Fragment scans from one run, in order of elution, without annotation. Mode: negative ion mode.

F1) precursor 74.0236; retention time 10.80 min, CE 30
{73.9824, 1} {74.0025, 1} {74.0236, 100}

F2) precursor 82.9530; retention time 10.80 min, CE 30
{66.9581, 4} {82.9531, 100}

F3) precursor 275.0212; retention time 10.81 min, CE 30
{64.0229, 2} {78.9579, 3} {83.0644, 3} {85.8842, 2} {86.1059, 2} {89.8843, 2} {115.0026, 16} {116.9275, 48} {117.9276, 5} {118.9258, 13} {118.9316, 7} {121.1099, 3} {159.0098, 77} {206.2135, 2} {227.9494, 2} {230.9059, 4} {232.9235, 3} {256.8689, 5} {275.0211, 100}

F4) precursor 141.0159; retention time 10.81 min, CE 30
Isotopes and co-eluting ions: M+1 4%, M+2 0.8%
{59.0127, 100} {102.9203, 2}

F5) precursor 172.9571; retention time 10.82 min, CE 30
{111.0806, 2} {154.9465, 100} {172.9572, 14}

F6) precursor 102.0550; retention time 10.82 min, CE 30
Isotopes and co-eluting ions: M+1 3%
{73.0284, 1} {84.0444, 1} {102.0550, 100}

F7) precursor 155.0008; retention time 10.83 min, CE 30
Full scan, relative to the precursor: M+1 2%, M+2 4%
{59.0127, 100} {136.9358, 2}

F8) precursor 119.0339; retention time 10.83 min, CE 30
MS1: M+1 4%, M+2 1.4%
{59.0128, 100} {113.9596, 29}

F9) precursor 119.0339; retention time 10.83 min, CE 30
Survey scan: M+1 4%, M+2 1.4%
{64.0536, 42} {79.9562, 94} {85.9548, 46} {94.0288, 100} {101.8631, 45} {116.9691, 48}

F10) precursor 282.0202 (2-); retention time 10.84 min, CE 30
{78.9580, 35} {96.9686, 40} {111.0190, 93} {138.9794, 4} {150.9790, 4} {158.9245, 7} {164.0343, 3} {176.9350, 3} {192.9900, 2} {211.0012, 2} {223.0005, 4} {241.0118, 100} {259.0231, 6} {262.0116, 3} {272.9572, 5} {280.0226, 20} {320.9780, 14} {338.9885, 2} {341.9778, 3} {352.0432, 2} {453.0205, 3} {522.0438, 9}

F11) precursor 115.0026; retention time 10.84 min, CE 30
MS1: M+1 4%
{71.0128, 100} {71.0492, 7} {115.0027, 16}

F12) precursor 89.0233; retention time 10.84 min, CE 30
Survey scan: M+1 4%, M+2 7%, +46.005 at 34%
{60.9920, 1} {71.0128, 2} {87.0078, 2} {89.0234, 100}

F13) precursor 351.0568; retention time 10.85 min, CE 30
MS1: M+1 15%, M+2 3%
{59.0127, 3} {71.0127, 4} {85.0285, 2} {87.0076, 2} {99.0077, 3} {113.0234, 6} {115.0027, 26} {116.9275, 21} {157.0135, 5} {174.0162, 5} {175.0240, 91} {193.0346, 3} {234.9203, 2} {291.0356, 13} {333.0470, 3} {351.0568, 100}

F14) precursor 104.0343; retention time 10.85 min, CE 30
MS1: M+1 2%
{72.0080, 78} {74.0237, 100} {104.0343, 67}

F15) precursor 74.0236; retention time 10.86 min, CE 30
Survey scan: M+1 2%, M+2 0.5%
{73.9825, 1} {74.0237, 100}

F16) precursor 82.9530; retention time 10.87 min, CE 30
{66.9581, 4} {82.9531, 100}

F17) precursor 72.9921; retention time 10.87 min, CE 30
{55.0156, 1} {72.9921, 100}

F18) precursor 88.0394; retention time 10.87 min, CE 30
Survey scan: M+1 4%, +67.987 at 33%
{71.0128, 1} {88.0394, 100}

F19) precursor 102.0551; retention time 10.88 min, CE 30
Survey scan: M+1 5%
{101.9881, 2} {102.0550, 100} {102.1198, 1} {102.1238, 1}

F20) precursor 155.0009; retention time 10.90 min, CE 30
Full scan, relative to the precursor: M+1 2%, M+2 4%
{59.0127, 100}

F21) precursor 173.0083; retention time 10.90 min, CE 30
{154.9465, 100}

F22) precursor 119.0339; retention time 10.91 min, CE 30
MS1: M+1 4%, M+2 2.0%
{52.5875, 36} {53.7525, 39} {60.9089, 42} {69.5862, 43} {73.6751, 43} {75.2925, 41} {79.9562, 100} {94.0285, 61} {107.2733, 46}

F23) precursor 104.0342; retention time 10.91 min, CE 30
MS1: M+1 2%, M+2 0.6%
{72.0080, 78} {74.0236, 100} {104.0342, 73}

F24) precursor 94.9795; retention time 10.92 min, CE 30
{76.9690, 100} {94.9796, 34}

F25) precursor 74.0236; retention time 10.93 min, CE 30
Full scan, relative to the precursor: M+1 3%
{73.9824, 1} {74.0237, 100} {74.0637, 1}

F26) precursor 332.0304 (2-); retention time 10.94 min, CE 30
{78.9580, 48} {79.9562, 10} {80.9641, 22} {96.9686, 13} {124.0064, 46} {134.0462, 13} {136.0064, 13} {158.9246, 19} {166.0171, 100} {198.4817, 10} {200.9354, 4} {202.0174, 8} {220.0280, 18} {230.9462, 11} {256.0494, 4} {272.9571, 9} {328.0449, 12} {346.0556, 45} {408.0117, 13} {426.0220, 19} {468.0326, 5} {498.0429, 4}

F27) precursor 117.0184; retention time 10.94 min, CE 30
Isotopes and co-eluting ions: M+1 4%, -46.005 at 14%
{73.0285, 100} {99.0077, 9} {99.9248, 12} {117.0183, 33}

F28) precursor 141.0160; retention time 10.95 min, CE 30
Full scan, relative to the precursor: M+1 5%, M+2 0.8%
{59.0127, 100} {88.5543, 2}

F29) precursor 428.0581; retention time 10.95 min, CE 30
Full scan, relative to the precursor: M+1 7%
{78.9580, 60} {96.9686, 17} {134.0462, 38} {138.9791, 3} {150.9793, 2} {192.9901, 6} {211.0008, 21} {214.9722, 4} {235.9952, 3} {254.0060, 2} {292.9917, 2} {346.0556, 100} {368.0375, 12}

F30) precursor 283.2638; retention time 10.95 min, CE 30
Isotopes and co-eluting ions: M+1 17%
{282.9531, 1} {283.2641, 100}

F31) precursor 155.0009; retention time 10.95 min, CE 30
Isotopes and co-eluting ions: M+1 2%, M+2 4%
{59.0127, 100}

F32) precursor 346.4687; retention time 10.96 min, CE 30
{78.9580, 100} {96.9686, 34} {134.0463, 8} {150.9793, 5} {192.9901, 2} {211.0009, 5}

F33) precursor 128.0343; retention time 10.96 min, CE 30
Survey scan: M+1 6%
{82.0287, 2} {84.0444, 1} {104.1228, 1} {128.0343, 100}

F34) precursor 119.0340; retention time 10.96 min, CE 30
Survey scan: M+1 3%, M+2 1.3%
{52.0132, 31} {59.0127, 100} {63.8909, 31} {71.9349, 36} {83.0377, 32} {84.0741, 40}

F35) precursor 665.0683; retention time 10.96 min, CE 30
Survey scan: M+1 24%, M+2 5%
{78.9580, 14} {79.9561, 2} {80.9642, 11} {96.9687, 10} {106.9798, 3} {124.0064, 8} {134.0463, 8} {136.0064, 2} {158.9245, 10} {166.0172, 35} {176.9353, 2} {192.9900, 3} {202.0175, 35} {220.0281, 100} {238.0375, 2} {299.9945, 7} {318.0052, 27} {328.0451, 9} {346.0555, 8} {408.0117, 7} {426.0220, 20} {468.0324, 2}

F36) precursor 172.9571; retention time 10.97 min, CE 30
{154.9465, 100} {172.9572, 13}

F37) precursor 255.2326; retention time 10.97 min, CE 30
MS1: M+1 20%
{175.0241, 3} {255.2328, 100}

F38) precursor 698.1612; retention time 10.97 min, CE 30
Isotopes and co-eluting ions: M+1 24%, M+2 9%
{78.9581, 6} {113.0347, 31} {173.0925, 16} {198.0879, 16} {215.1145, 17} {241.1304, 7} {243.1460, 17} {267.1098, 39} {269.1255, 30} {270.1096, 5} {271.0872, 3} {285.1208, 3} {287.1361, 100} {333.0873, 30} {346.0554, 7} {351.0978, 44}

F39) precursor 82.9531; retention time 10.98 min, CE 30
{66.9581, 4} {82.9531, 100}

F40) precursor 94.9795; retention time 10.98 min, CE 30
{76.9689, 100} {94.9796, 37}

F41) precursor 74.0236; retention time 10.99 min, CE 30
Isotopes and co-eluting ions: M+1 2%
{73.9825, 2} {74.0237, 100} {74.0635, 1} {74.0663, 1}

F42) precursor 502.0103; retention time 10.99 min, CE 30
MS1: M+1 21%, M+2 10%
{78.9580, 94} {96.9686, 6} {134.0463, 13} {211.0012, 2} {216.9026, 3} {234.9132, 7} {312.9244, 12} {330.9344, 5} {346.0556, 37} {348.9454, 3} {388.0118, 5} {406.0225, 34} {447.9787, 27} {465.9892, 100}

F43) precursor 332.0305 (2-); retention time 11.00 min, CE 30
{78.9579, 51} {79.9562, 10} {80.9641, 20} {96.9685, 15} {124.0063, 54} {134.0461, 12} {136.0063, 8} {158.9245, 16} {166.0171, 100} {198.4816, 7} {200.9353, 5} {202.0173, 8} {220.0279, 20} {230.9460, 9} {256.0488, 4} {272.9568, 9} {328.0447, 10} {346.0554, 49} {408.0111, 13} {426.0217, 16} {468.0322, 6} {498.0430, 5}

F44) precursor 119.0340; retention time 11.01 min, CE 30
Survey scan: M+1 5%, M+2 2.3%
{77.9645, 100} {79.9564, 62} {85.8781, 33} {94.0289, 46} {100.0793, 30}

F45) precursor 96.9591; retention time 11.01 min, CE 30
{76.9690, 1} {78.9645, 1} {79.9563, 3} {96.9591, 100}

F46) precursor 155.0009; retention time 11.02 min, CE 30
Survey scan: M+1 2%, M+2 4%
{59.0128, 100} {136.9358, 2}

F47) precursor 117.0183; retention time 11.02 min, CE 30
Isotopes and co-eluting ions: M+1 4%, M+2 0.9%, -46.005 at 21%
{73.0285, 100} {99.0079, 10} {99.9249, 57} {117.0183, 35}

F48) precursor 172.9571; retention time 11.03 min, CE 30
{154.9465, 100} {172.9572, 13}

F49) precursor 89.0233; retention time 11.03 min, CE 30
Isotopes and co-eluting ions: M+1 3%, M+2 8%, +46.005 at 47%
{59.0126, 1} {60.9919, 4} {71.0127, 3} {87.0077, 2} {89.0233, 100}

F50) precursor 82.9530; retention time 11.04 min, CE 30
{66.9581, 4} {82.9531, 100}

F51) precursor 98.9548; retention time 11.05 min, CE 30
{81.9521, 2} {98.9549, 100}

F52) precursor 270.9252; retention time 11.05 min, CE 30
{96.9592, 100} {114.9332, 4}

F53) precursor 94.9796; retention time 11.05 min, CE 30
{76.9690, 100} {79.9563, 2} {94.9796, 37}

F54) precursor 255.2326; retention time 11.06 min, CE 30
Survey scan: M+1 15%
{82.9598, 1} {96.9591, 36} {98.9549, 18} {98.9631, 3} {127.0756, 1} {154.9465, 1} {171.0662, 1} {172.9572, 1} {194.9278, 1} {236.8997, 6} {255.2329, 100}

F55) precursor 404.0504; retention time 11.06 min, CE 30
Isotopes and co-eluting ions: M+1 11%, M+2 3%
{96.9591, 100}

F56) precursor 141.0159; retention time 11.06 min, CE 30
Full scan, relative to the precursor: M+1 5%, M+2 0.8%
{51.4536, 2} {59.0127, 100} {60.2339, 2} {61.7379, 2} {64.0553, 3} {67.4107, 2} {70.6298, 3} {77.5060, 2} {78.7437, 2} {85.4871, 3} {87.2678, 3} {96.3081, 3} {96.5020, 3} {99.1688, 3} {139.3996, 3}

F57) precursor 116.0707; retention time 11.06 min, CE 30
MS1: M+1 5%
{73.0285, 5} {89.0135, 4} {99.0077, 1} {99.9247, 1} {116.0707, 100}

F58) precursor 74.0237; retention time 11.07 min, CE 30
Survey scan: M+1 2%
{73.9823, 1} {74.0025, 1} {74.0236, 100}

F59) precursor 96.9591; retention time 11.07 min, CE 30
{79.9563, 3} {96.9591, 100}

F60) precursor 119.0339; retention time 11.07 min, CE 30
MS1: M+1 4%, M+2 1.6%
{56.9528, 20} {59.0128, 100} {72.9226, 22} {85.8817, 25}

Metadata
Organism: Mus musculus
MS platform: Thermo Q Exactive HF-X Orbitrap
Method: HILIC negative mode
Extract: acetonitrile/methanol/water 4/4/2
Treatment: fasting 18 h
Material: Liver
Genotype: hepatic Pptc7 knockout
Dataset: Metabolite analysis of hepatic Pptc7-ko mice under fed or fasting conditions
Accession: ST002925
